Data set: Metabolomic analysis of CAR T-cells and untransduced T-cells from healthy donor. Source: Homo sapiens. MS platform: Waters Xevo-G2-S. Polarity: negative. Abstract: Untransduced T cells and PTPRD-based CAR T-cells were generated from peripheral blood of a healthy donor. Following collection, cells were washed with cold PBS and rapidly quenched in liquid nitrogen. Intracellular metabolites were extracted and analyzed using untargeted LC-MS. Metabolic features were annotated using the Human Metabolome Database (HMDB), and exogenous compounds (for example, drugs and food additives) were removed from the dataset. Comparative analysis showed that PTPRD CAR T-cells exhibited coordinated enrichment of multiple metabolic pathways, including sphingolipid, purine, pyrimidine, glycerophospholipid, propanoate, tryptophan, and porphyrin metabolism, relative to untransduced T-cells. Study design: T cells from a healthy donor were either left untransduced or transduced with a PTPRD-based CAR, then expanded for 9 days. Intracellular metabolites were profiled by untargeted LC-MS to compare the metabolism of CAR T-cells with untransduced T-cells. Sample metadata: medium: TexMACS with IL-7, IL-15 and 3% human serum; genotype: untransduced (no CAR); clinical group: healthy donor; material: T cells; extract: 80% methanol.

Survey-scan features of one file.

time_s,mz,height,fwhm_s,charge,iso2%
1165,138.952,5.9e3,16,-,-
1165,150.986,5.2e3,21,-,-
1165,505.153,5.1e3,11,-,-
1165,330.930,4.9e3,9,-,-
1165,398.884,4.6e3,12,-,-
1165,496.004,4.4e3,9,-,-
1166,659.929,1.7e4,8,1,-
1166,156.962,1.2e4,19,-,-
1166,206.908,4.8e3,9,-,-
1166,196.981,4.7e3,10,-,-
1167,178.984,3.5e4,22,-,-
1167,256.964,3.0e4,19,-,-
1167,639.973,2.8e4,8,1,-
1167,551.949,1.8e4,8,-,-
1167,619.939,1.6e4,8,-,-
1167,569.960,1.5e4,8,-,-
1167,661.937,9.3e3,8,-,-
1167,591.970,8.6e3,11,-,-
1167,681.909,6.8e3,8,-,-
1167,709.913,4.8e3,8,-,-
1167,234.075,4.7e3,13,-,-
1167,757.946,4.5e3,6,-,-
1167,331.452,4.1e3,6,-,-
1167,211.957,4.0e3,19,-,-
1168,743.929,1.7e4,9,1,-
1168,228.969,1.1e4,10,-,-
1168,715.928,1.0e4,7,-,-
1168,765.904,9.2e3,8,-,-
1168,669.920,8.9e3,6,-,-
1168,260.939,8.8e3,17,-,-
1168,134.994,8.6e3,21,-,-
1168,651.871,6.1e3,11,-,-
1168,693.947,5.2e3,8,-,-
1168,777.902,4.4e3,8,-,-
1169,306.948,1.6e4,12,-,-
1169,361.939,9.7e3,11,-,-
1169,747.866,9.0e3,10,-,-
1169,746.855,7.4e3,10,-,-
1169,696.877,6.6e3,10,-,-
1169,613.930,6.0e3,6,-,-
1169,600.886,5.1e3,12,-,-
1169,256.890,4.9e3,10,-,-
1169,601.896,4.9e3,10,-,-
1169,208.971,4.6e3,15,-,-
1169,589.949,4.0e3,7,-,-
1170,646.896,1.7e4,12,-,-
1170,360.084,1.0e4,9,-,-
1170,697.884,8.3e3,9,-,-
1170,322.947,7.5e3,10,-,-
1170,339.437,6.5e3,9,-,-
1170,278.914,6.0e3,17,-,-
1170,714.886,5.3e3,9,-,-
1170,606.786,4.6e3,10,-,-
1170,336.945,4.3e3,13,-,-
1171,545.969,1.9e4,7,-,-
1171,134.053,1.3e4,16,-,-
1171,725.883,9.8e3,12,-,-
1171,308.898,9.2e3,13,-,-
1171,460.855,7.2e3,9,-,-
1171,386.930,7.0e3,10,2,-
1171,577.980,6.0e3,10,-,-
1171,675.904,5.9e3,8,1,-
1171,394.909,5.1e3,16,-,-
1171,302.898,4.7e3,15,-,-
1171,472.977,4.3e3,15,-,-
1171,410.835,4.1e3,11,-,-
1171,692.906,4.0e3,7,-,-
1172,641.956,1.8e4,10,1,-
1172,538.967,9.7e3,8,-,-
1172,662.893,9.3e3,11,-,-
1172,552.945,8.2e3,11,-,-
1172,180.930,7.6e3,10,-,-
1172,663.927,5.6e3,8,-,-
1172,424.874,4.9e3,14,-,-
1172,308.857,4.8e3,7,-,-
1172,328.899,4.4e3,11,-,-
1172,528.923,3.9e3,4,-,-
1173,506.938,3.4e4,10,1,-
1173,563.975,3.2e4,11,1,-
1173,134.871,2.3e4,12,-,-
1173,132.874,2.1e4,11,-,-
1173,324.874,1.8e4,14,-,-
1173,197.935,1.1e4,15,-,-
1173,624.900,1.0e4,10,-,-
1173,196.922,7.6e3,13,-,-
1173,522.961,6.5e3,10,-,-
1173,338.859,6.4e3,11,-,-
1173,544.818,5.5e3,5,-,-
1173,476.825,5.2e3,7,-,-
1173,496.955,4.2e3,7,-,-
1173,322.894,4.1e3,8,-,-
1174,408.836,2.3e4,13,-,-
1174,466.837,1.2e4,11,-,-
1174,328.845,1.0e4,7,-,-
1174,336.870,9.7e3,25,-,-
1174,136.869,9.5e3,11,-,-
1174,508.764,7.8e3,7,-,-
1174,350.424,6.7e3,11,-,-
1174,196.925,6.6e3,9,-,-
1174,623.868,6.5e3,10,-,-
